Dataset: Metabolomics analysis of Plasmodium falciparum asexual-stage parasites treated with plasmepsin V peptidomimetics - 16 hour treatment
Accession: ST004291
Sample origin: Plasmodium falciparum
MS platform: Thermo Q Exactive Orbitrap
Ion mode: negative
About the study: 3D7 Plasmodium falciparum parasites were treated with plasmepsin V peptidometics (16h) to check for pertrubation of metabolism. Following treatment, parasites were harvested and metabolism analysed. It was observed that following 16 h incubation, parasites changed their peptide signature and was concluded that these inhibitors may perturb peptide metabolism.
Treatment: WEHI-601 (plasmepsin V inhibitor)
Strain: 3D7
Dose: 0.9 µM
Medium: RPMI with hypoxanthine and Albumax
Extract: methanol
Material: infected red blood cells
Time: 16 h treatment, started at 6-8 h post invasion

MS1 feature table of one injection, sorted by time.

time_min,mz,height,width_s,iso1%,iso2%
28.36,853.208,6.3e4,5,-,-
28.36,193.051,6.3e4,27,-,-
28.38,714.478,6.5e4,11,-,-
28.39,248.973,9.8e4,20,-,-
28.39,725.260,6.3e4,13,-,-
28.39,119.050,5.7e4,7,-,-
28.39,239.140,4.4e4,9,-,-
28.41,170.028,1.1e5,13,-,-
28.41,667.130,6.2e4,9,-,-
28.41,103.015,5.9e4,10,-,-
28.41,740.122,4.5e4,7,-,-
28.43,656.139,7.1e4,7,45,-
28.44,603.156,6.2e4,8,-,-
28.44,144.111,5.6e4,19,-,-
28.44,168.050,5.5e4,52,-,-
28.47,417.976,4.7e4,17,-,-
28.49,229.109,2.2e5,23,-,-
28.51,276.110,8.5e4,16,-,-
28.51,250.037,7.5e4,89,-,-
28.51,118.041,7.4e4,25,-,-
28.51,420.878,5.4e4,9,-,-
28.52,96.988,6.2e4,15,-,-
28.55,227.130,6.0e4,24,-,-
28.55,589.912,4.5e4,29,-,-
28.57,652.787,1.1e5,101,-,-
28.57,290.029,5.5e4,22,-,-
28.59,120.045,7.4e4,18,-,-
28.60,163.051,9.1e4,23,-,-
28.60,373.885,4.8e4,10,-,-
28.60,416.842,4.5e4,15,-,-
28.64,165.031,8.7e4,17,-,-
28.64,96.988,7.3e4,8,-,-
28.65,377.983,6.4e4,57,-,-
28.65,485.851,4.6e4,12,-,-
28.65,101.981,4.5e4,9,-,-
28.67,312.011,7.5e4,65,-,-
28.70,91.022,7.5e4,44,-,-
28.70,146.025,6.1e4,31,-,-
28.70,225.124,4.7e4,14,-,-
28.77,216.994,7.1e4,19,-,-
28.78,348.022,7.0e4,26,-,-
28.80,218.991,4.8e4,13,-,-
28.91,749.764,4.5e4,6,-,-
28.93,760.754,5.5e4,6,-,-
28.95,213.067,5.2e4,16,-,-
28.96,167.058,7.3e4,41,-,-
28.98,420.877,5.1e4,14,-,-
28.99,762.485,4.7e4,18,-,-
29.01,325.904,5.2e4,20,-,-
29.01,504.860,4.9e4,7,-,-
29.09,150.002,2.3e5,21,7,-
29.09,736.799,6.5e4,28,-,-
29.09,694.809,5.0e4,16,-,-
29.09,767.417,4.6e4,17,-,-
29.11,758.760,6.6e4,42,-,-
29.16,557.843,6.5e4,5,-,-
29.17,137.036,7.1e4,25,-,-
29.19,96.988,8.3e4,29,-,-
29.21,560.317,4.7e4,7,-,-
29.24,96.988,7.1e4,12,-,-
29.26,417.859,4.5e4,8,-,-
29.27,694.809,6.4e4,6,-,-
29.29,580.316,4.9e4,11,-,-
29.32,772.247,5.0e4,16,-,-
29.32,825.228,4.4e4,8,-,-
29.34,580.815,4.5e4,7,-,-
29.42,599.834,5.5e4,14,-,-
29.42,101.981,4.3e4,44,-,-
29.44,739.263,4.3e4,10,69,-
29.45,504.860,5.7e4,13,-,-
29.45,325.904,5.5e4,5,-,-
29.45,420.878,5.3e4,8,-,-
29.45,146.980,4.4e4,10,-,-
29.47,931.695,6.9e4,54,-,-
29.53,313.918,4.8e4,8,-,-
29.55,149.018,5.9e4,21,-,-
29.55,716.790,5.5e4,11,-,-
29.57,196.019,7.6e4,28,-,-
29.60,666.781,4.8e4,5,-,-
29.62,705.800,5.6e4,6,-,-
29.65,420.877,6.4e4,6,-,-
29.68,767.416,4.4e4,5,-,-
29.70,126.905,4.9e4,11,-,-
29.71,909.711,4.4e4,9,-,-
29.73,103.015,5.3e4,4,-,-
29.76,860.052,4.9e4,8,-,-
29.80,96.988,9.3e4,25,-,-
29.83,813.735,4.9e4,9,-,-
29.86,1089.637,4.7e4,5,-,-
29.86,800.773,4.7e4,9,-,-
29.86,972.686,4.4e4,31,-,-
29.91,864.727,7.2e4,67,-,-
29.93,641.825,4.6e4,6,-,-
29.94,825.228,5.0e4,14,-,-
29.96,683.819,4.6e4,15,-,-
29.99,355.873,4.3e4,22,-,-
30.01,758.762,8.6e4,23,-,-
30.02,96.988,1.0e5,22,-,-
30.02,813.736,5.9e4,18,-,-
30.02,740.123,4.7e4,7,-,-
